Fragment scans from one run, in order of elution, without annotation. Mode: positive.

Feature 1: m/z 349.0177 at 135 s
m/z (Th),intensity
304.9896,100
331.1079,71
261.1065,23
332.1768,8
317.2371,7
233.2841,6
303.1907,5
288.1238,5
251.1133,4
306.7588,4
313.1968,3
301.1210,3
205.0690,3
285.2242,3

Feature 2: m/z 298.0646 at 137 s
m/z (Th),intensity
238.0998,100
135.9938,100
200.0335,64
190.0249,61
280.2171,58
188.0586,47
266.1837,42
237.1960,40
232.0864,36
230.1410,32
281.1379,24
256.3208,23
136.9275,18
234.0696,15

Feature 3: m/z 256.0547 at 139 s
m/z (Th),intensity
190.1064,100
158.0110,84
238.1441,77
191.0868,71
188.0179,66
189.1241,63
147.0544,59
237.0270,50
155.9965,46
196.0469,43
147.9935,35
157.0182,28
192.1329,25
195.0917,23

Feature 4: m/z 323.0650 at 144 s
m/z (Th),intensity
245.0565,100
291.0523,77
305.0732,45
227.0590,32
197.0421,26
273.0551,17
245.7879,2

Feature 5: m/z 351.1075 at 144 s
m/z (Th),intensity
211.1357,100
333.2740,93
210.0291,59
332.2411,47
308.9223,46
171.1680,35
218.0661,29
219.0197,21
304.3544,19
172.1318,17
305.2315,17
163.0299,16
331.2711,13
164.1198,11

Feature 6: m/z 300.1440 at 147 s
m/z (Th),intensity
283.1833,100
198.0914,88
256.0615,79
282.3154,33
215.1715,23
118.0603,14
241.2030,6
197.1343,4
272.2318,4
113.0791,4
267.1111,4
225.0907,3
216.0090,3
191.1127,3

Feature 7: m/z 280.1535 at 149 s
m/z (Th),intensity
221.0836,100
206.0472,38
85.0214,29
205.0385,14
104.1282,10
148.9625,7
222.2691,5
150.0054,5
236.1430,5
143.9863,4
262.2106,3
230.2241,2

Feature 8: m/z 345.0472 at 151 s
m/z (Th),intensity
313.0296,100
262.8300,23
249.0246,12
328.2422,7
227.0994,7
327.4053,4
197.0885,4
303.1272,3
283.2606,2
313.8246,2
285.2599,2
211.1035,2

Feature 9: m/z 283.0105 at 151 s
m/z (Th),intensity
132.9785,100
177.0972,84
89.0303,73
265.0813,32
195.1581,20
239.0703,12
151.0952,10
223.1243,8
209.1149,7
237.0249,7
122.9977,6
166.0485,5
247.1892,5
251.1132,5

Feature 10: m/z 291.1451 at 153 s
m/z (Th),intensity
259.0338,100
213.0225,69
164.9911,29
208.9698,23
126.9908,20
273.0392,17
274.0294,12
226.9419,6
157.0007,6
116.9888,6
101.0423,5
224.1274,3
123.0173,3
201.8005,2

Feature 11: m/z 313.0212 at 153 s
m/z (Th),intensity
295.2065,100
239.2608,45
255.1912,40
281.1548,39
181.0645,39
268.9888,34
257.2561,31
294.1624,30
227.0860,30
267.1252,30
254.1246,29
251.0829,28
231.0921,27
272.2929,24

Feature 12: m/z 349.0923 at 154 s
m/z (Th),intensity
331.2811,100
267.0983,90
210.1367,45
332.2674,36
316.9000,33
209.2309,28
304.9521,27
261.0026,26
289.2620,21
213.0314,19
249.2966,18
321.9899,16
303.3340,16
291.1300,15

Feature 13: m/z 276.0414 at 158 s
m/z (Th),intensity
258.0670,100
218.2459,27
230.1154,26
244.1025,15
261.0698,6
259.1128,5
216.8052,4
240.9752,3
183.0320,3
232.2185,3
125.1066,3
228.1062,3
243.1928,3
193.9868,2

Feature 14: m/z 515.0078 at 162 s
m/z (Th),intensity
186.9953,100
268.9985,49
104.9921,34
268.9181,2

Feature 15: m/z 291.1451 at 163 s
m/z (Th),intensity
209.1765,100
259.1239,19
221.9746,10
126.9544,8
273.2963,7
213.2073,7
145.1440,6
230.0566,5
247.1122,5
231.1448,4
204.2546,4
158.9421,4
189.2004,3
191.1320,2

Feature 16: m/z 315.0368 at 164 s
m/z (Th),intensity
283.1091,100
297.0919,23
187.1172,20
255.2569,15
232.9499,12
256.2687,10
287.1849,7
227.1523,6
271.1059,6
144.0809,5
173.1303,4
199.0845,4
284.9437,4
298.2249,4

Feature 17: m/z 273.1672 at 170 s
m/z (Th),intensity
255.2799,100
245.2512,97
198.0645,75
161.1502,52
186.1723,49
227.1598,44
182.9938,41
218.7642,35
213.2214,32
231.1268,25
107.1320,25
190.9119,23
210.0911,22
241.0802,18

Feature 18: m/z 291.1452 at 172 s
m/z (Th),intensity
231.1843,100
259.2583,100
273.2574,92
141.0788,71
274.3163,68
214.2438,40
171.1488,34
188.9717,29
249.9481,27
268.0737,26
164.9359,24
204.1833,22
203.0468,19
205.2188,18

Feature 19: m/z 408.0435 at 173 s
m/z (Th),intensity
390.3339,100
389.3385,51
366.7827,46
322.9779,37
309.9084,28
380.0409,27
343.2592,25
391.0566,24
347.9353,23
349.0880,21
347.0930,20
251.2736,19
305.1116,19
385.0745,19

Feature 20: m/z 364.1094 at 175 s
m/z (Th),intensity
299.1821,100
298.1437,53
300.1993,33
168.1514,25
150.0492,16
215.2298,16
149.0502,15
216.1021,14
310.2137,11
214.0622,9
151.0239,8
346.2057,7
328.3128,7
327.3218,7

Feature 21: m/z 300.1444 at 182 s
m/z (Th),intensity
283.2636,100
282.3205,32
225.1654,18
168.1448,17
258.2531,17
277.2385,17
123.0391,16
265.2259,15
268.0362,13
254.9125,11
212.1906,10
240.2737,10
215.1609,10
152.0259,9

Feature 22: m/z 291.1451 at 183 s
m/z (Th),intensity
273.0716,100
258.9422,39
274.0742,33
213.0344,22
250.0311,19
268.1128,17
245.2061,17
231.1735,16
262.8439,14
141.0163,14
233.1027,13
226.9839,11
232.1960,11
179.1096,10

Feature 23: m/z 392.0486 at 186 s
m/z (Th),intensity
202.9915,100
148.9131,26
204.0901,26
373.3712,20
279.1205,19
280.1771,18
374.1731,18
150.0366,17
375.1725,12
332.0800,10
351.0615,10
364.7091,8
153.0239,8
328.7831,7

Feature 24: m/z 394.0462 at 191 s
m/z (Th),intensity
376.1553,100
336.9943,56
375.1694,52
353.0266,36
380.0061,32
377.1512,30
338.2612,23
352.0249,19
331.0621,18
358.1640,18
271.1249,15
359.0406,15
378.9679,11
335.1378,11

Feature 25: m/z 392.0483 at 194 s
m/z (Th),intensity
373.3122,100
377.9948,67
149.9283,64
374.4320,59
113.0094,53
369.1453,49
377.0426,46
351.2496,42
149.0917,30
279.2346,29
355.4308,19
293.2893,17
71.0922,17
280.1928,15

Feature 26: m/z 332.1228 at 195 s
m/z (Th),intensity
298.1509,100
297.1273,69
182.0538,60
183.0693,57
184.0069,42
299.2222,16
150.0636,15
149.0779,13
296.2750,8
151.0895,5
121.0645,3
314.3218,2
120.0642,2

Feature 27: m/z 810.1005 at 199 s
m/z (Th),intensity
480.8741,100
782.9395,35
391.9353,11
481.8436,3

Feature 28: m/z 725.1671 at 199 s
m/z (Th),intensity
394.0468,100
396.0453,74
395.0500,61
393.0522,7
392.0494,4

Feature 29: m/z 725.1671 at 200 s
m/z (Th),intensity
393.9447,100
395.9312,93
394.9528,58
392.9290,6
391.9652,4

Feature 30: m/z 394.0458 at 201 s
m/z (Th),intensity
394.0468,100
379.0238,1
227.9257,1

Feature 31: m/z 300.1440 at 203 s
m/z (Th),intensity
283.0819,100
282.1891,40
242.0683,18
254.0059,17
105.8659,13
256.0386,12
268.1474,9
291.0131,9
253.1416,9
265.1509,8
164.9458,8
228.1089,8
168.0332,7
113.0225,7

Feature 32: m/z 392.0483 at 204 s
m/z (Th),intensity
373.3533,100
351.2461,59
374.3385,49
280.1959,44
149.9814,39
149.0529,38
329.0063,34
334.1382,33
342.3779,29
378.2871,28
375.1963,27
376.2314,25
355.2691,19
249.2445,19

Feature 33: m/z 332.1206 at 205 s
m/z (Th),intensity
298.1552,100
184.0110,30
182.0154,28
182.9517,25
297.0275,25
149.9594,16
149.0998,12
299.1935,10
151.0701,7
314.1176,7
93.0886,6
211.2119,6
261.2119,4
120.0163,4

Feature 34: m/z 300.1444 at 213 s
m/z (Th),intensity
283.2060,100
282.1809,93
168.1187,24
255.2768,23
170.2087,18
240.1186,17
265.1974,17
106.0171,11
247.8163,11
258.1206,11
268.2807,10
208.1016,9
238.1199,8
228.0791,8

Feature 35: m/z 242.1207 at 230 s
m/z (Th),intensity
224.0419,100
182.0633,32
196.2172,29
207.1169,23
225.1468,23
206.1090,17
123.1368,16
138.9062,14
213.9660,10
200.9920,9
164.9597,8
139.9975,7
128.0797,7
127.0278,6

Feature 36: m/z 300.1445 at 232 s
m/z (Th),intensity
283.1490,100
254.1633,7
240.2233,5
265.2304,4
199.2101,3
143.0376,3
223.1824,3
249.1973,3
258.8645,2

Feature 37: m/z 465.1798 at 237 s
m/z (Th),intensity
433.0825,100
409.0221,73
387.0838,65
447.2480,8
331.1213,5
377.0034,3
429.2655,2

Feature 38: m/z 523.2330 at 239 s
m/z (Th),intensity
465.0898,100
505.3019,30
504.4509,26
506.1601,22
463.0413,15
425.1454,12
486.9636,11
511.7073,11
496.5505,10
437.7883,9
445.3050,7
481.7739,6
349.1124,6
514.5395,6

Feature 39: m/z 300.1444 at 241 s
m/z (Th),intensity
283.1281,100
282.3037,27
238.8659,11
254.0623,9
204.9283,9
210.9816,7
265.3177,6
186.2013,5
281.1751,5
226.1460,5
240.0177,4
124.0210,4
185.1461,3
168.0772,3

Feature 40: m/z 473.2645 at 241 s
m/z (Th),intensity
409.1758,100
371.1610,31
357.1461,23
119.0853,17
449.8443,12
455.3554,10
341.2466,10
93.0360,9
202.2092,8
396.9344,8
255.2045,8

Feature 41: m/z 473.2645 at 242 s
m/z (Th),intensity
455.1963,100
415.0656,37
437.2547,32
371.2399,27
456.2641,23
427.0919,17
413.3819,16
357.1627,14
417.2082,14
431.9840,14
255.1893,12
429.3095,12
409.2161,9
435.4532,8

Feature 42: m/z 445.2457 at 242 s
m/z (Th),intensity
445.2443,100
405.7908,55
356.9005,39
300.1433,27
415.7860,26
316.8584,26
145.1043,13
427.3227,12
326.8541,11
364.8360,9
179.0352,8
284.8703,7
343.1319,7
387.7798,6

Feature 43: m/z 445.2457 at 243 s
m/z (Th),intensity
429.0730,100
427.1661,92
409.3361,24
346.9925,19
385.1824,16
357.2037,14
387.1449,13
399.3634,8
404.1853,6
436.8755,6
333.1503,6
123.1445,5
341.1963,5
381.8101,5

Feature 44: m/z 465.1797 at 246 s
m/z (Th),intensity
433.0546,100
409.0044,90
387.0993,64
331.0301,5
447.2146,3
377.0235,3

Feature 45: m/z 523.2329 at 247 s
m/z (Th),intensity
465.1630,100
505.4771,14
463.2498,12
504.5496,7
482.0222,5
435.2951,5
464.2654,4
487.0143,4
460.2446,4
491.4523,3
385.3080,3
468.3227,3
421.1956,3
348.1726,3

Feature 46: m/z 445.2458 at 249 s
m/z (Th),intensity
445.2433,100
405.7911,42
356.9008,35
316.8590,24
415.7858,19
145.1038,13
284.8714,12
326.8567,12
389.0472,9
229.2478,9
172.1866,8
274.9068,8
217.8938,8
134.8811,7

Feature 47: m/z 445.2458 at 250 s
m/z (Th),intensity
427.2587,100
429.0077,83
428.1865,20
409.2197,17
399.1425,15
436.6747,14
385.2585,13
387.0215,10
164.9530,9
287.2146,9
341.1042,8
271.0624,8
417.2745,8
343.2750,8

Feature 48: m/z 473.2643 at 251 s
m/z (Th),intensity
409.1748,100
371.1640,42
455.3506,31
357.1481,31
109.1009,15
437.3421,13
260.9668,10
90.9134,9
103.9914,9
390.0339,8
157.0773,8
279.1888,8
236.1964,7

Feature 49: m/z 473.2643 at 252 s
m/z (Th),intensity
455.3836,100
437.3150,65
456.2912,14
353.2811,13
377.4279,10
371.1951,9
359.3943,9
412.9896,8
415.2110,8
357.2971,7
417.2765,7
358.6930,6
313.3795,6
419.3600,6

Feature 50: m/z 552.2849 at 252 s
m/z (Th),intensity
465.1796,100
534.3030,16
327.2358,14
494.1669,11
533.4848,8
239.2282,8
543.6934,7
283.1562,5
492.3415,5
535.3837,5
409.1712,5
516.2550,4
464.5433,4
328.9018,4

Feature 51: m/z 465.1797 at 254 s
m/z (Th),intensity
433.1082,100
409.0548,79
387.1435,61
331.0932,4
377.0553,3

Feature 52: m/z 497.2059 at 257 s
m/z (Th),intensity
419.1493,100
465.0870,56
401.1172,46
479.1062,27
447.0807,27
440.0355,15
196.9677,12
441.0409,9
418.3522,4
439.0644,4
301.1015,3
409.0083,2
370.1323,2

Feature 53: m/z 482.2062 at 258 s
m/z (Th),intensity
409.1196,100
465.1784,71
339.2502,39
392.0498,26
394.0534,24
247.9000,23
245.0912,21
249.7515,20
210.0270,18
235.8937,18
440.1809,18
94.8672,17
146.0861,17
148.1081,16

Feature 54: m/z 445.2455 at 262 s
m/z (Th),intensity
427.3409,100
429.1936,84
339.2275,29
409.3881,23
428.1563,20
385.0664,18
341.1910,17
436.8123,16
277.2119,16
239.2328,15
117.1134,14
335.2238,13
183.1329,12
385.7384,11

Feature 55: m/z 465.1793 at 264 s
m/z (Th),intensity
433.0545,100
387.1246,65
409.0579,47
331.1097,5
408.1750,3
377.1256,2

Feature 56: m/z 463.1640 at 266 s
m/z (Th),intensity
407.1021,100
463.1646,30
351.0393,16
275.0081,10

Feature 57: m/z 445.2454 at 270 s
m/z (Th),intensity
427.3818,100
428.9893,51
399.3518,20
145.1914,12
403.4669,10
113.0692,9
343.2927,8
409.3170,8
385.2277,7
123.1550,5
342.1973,4
325.1493,4
149.1951,4
387.1962,4

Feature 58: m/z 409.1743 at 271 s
m/z (Th),intensity
377.0310,100
391.2579,96
331.0116,44
175.1233,31
245.0493,31
390.2853,25
353.0388,24
233.1019,22
117.0326,21
351.2082,16
392.1874,15
349.1835,13
352.0239,11
373.0866,11

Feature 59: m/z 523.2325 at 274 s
m/z (Th),intensity
465.2060,100
505.4143,27
355.2254,17
504.5741,16
348.3463,12
463.2427,11
403.1821,7
441.2036,7
420.9534,7
316.9896,6
487.5171,6
425.3392,6
387.0041,5
486.7706,5

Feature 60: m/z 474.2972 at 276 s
m/z (Th),intensity
387.0823,100
456.2772,19
455.3631,13
457.1533,10
437.3321,9
432.8620,6
438.4784,6
387.7783,5
411.3667,4
179.1684,4
465.8187,4
376.9960,4
389.0284,3
428.3345,3

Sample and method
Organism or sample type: Homo sapiens
Instrument: LTQ Velos ETD
Run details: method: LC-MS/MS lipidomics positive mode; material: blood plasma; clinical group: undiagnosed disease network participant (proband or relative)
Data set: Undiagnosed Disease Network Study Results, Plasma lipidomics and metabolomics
